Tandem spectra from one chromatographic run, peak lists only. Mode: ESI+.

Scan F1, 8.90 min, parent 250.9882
W 0-5%: 196.9663 | Vs 50-100%: 250.9871 / 223.9767

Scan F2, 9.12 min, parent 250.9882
W 0-5%: 196.9652 / 110.0706 | M 5-20%: 137.0447 | Vs 50-100%: 250.9870 / 223.9763

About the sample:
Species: Mus musculus
MS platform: Agilent 6545 series quadrupole
Time: day 14
Mouse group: C
Material: feces
Strain: C57BL/6
Dataset: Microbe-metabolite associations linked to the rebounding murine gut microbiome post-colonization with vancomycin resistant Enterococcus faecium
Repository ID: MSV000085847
